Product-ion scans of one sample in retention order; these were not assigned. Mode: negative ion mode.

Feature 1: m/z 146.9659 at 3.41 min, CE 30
Mz: [61.9883]
intensity: [100]

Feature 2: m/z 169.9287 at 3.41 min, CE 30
Mz: [61.9883, 82.9541, 84.9512, 125.0970, 127.1128, 167.9314, 169.9288]
intensity: [100, 80, 78, 7, 2, 3, 3]

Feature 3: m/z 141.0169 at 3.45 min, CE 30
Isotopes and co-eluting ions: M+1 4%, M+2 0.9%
Mz: [59.0138, 60.0171]
intensity: [100, 3]

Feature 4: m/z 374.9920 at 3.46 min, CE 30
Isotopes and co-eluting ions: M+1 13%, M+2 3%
Mz: [59.0138, 61.9883, 174.9923, 217.0028, 218.0062, 274.8807, 292.8913, 314.8734, 374.9926]
intensity: [29, 14, 19, 100, 7, 3, 2, 5, 3]

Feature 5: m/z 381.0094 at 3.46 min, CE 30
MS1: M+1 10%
Mz: [59.0137, 61.9883, 174.9923, 201.0256, 217.0028, 218.0061, 278.9717, 294.9819, 295.9847, 296.9820, 297.1539, 336.9911, 337.9947, 338.9912]
intensity: [20, 27, 13, 2, 100, 9, 2, 3, 4, 3, 3, 4, 4, 5]

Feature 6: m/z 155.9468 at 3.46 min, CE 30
Mz: [59.0138, 155.9469]
intensity: [100, 5]

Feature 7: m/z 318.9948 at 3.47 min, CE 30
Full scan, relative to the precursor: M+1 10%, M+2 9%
Mz: [59.0138, 61.9882, 87.0083, 99.0454, 115.1526, 161.0106, 174.9924, 176.9709, 176.9876, 177.9710, 194.9814, 195.9821, 196.9798, 208.9759, 209.9763, 210.9554, 226.9864, 227.9868, 228.9838, 234.9223, 236.9921, 237.9928, 238.9902, 244.9969, 256.9024, 274.9022, 276.9029, 316.9101]
intensity: [25, 22, 3, 3, 3, 9, 4, 12, 2, 2, 100, 21, 3, 9, 3, 5, 31, 9, 10, 4, 95, 16, 5, 3, 4, 6, 3, 3]

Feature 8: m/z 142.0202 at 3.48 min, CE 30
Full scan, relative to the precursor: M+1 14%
Mz: [59.0138, 60.0171]
intensity: [100, 3]

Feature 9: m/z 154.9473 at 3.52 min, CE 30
Mz: [59.0138, 60.0172, 94.9807, 154.9472]
intensity: [100, 2, 2, 60]

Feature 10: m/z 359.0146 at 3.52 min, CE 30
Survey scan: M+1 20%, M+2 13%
Mz: [59.0138, 61.9883, 174.9923, 201.0254, 202.0269, 202.9874, 217.0028, 218.0061, 232.9241]
intensity: [38, 8, 17, 24, 5, 7, 100, 5, 3]

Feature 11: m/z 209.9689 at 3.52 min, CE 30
Mz: [59.0137, 61.9883, 96.9600, 124.9913, 125.9949, 126.9871, 154.9473, 167.0199, 172.9577]
intensity: [2, 12, 13, 100, 3, 2, 6, 3, 7]

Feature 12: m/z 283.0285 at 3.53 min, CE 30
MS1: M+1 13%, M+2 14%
Mz: [59.0138, 157.0353, 159.0151, 174.9926, 201.0253, 202.0270, 202.9874, 203.0230, 217.0039, 281.2494]
intensity: [52, 5, 3, 3, 100, 21, 6, 5, 2, 4]

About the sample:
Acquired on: Thermo Q Exactive Orbitrap
Run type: pooled QC
This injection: chromatography: Reversed phase; ACQUITY UPLC BEH C18 (50 x 2.1 mm, 1.7 µm); material: Blood (serum)
Study: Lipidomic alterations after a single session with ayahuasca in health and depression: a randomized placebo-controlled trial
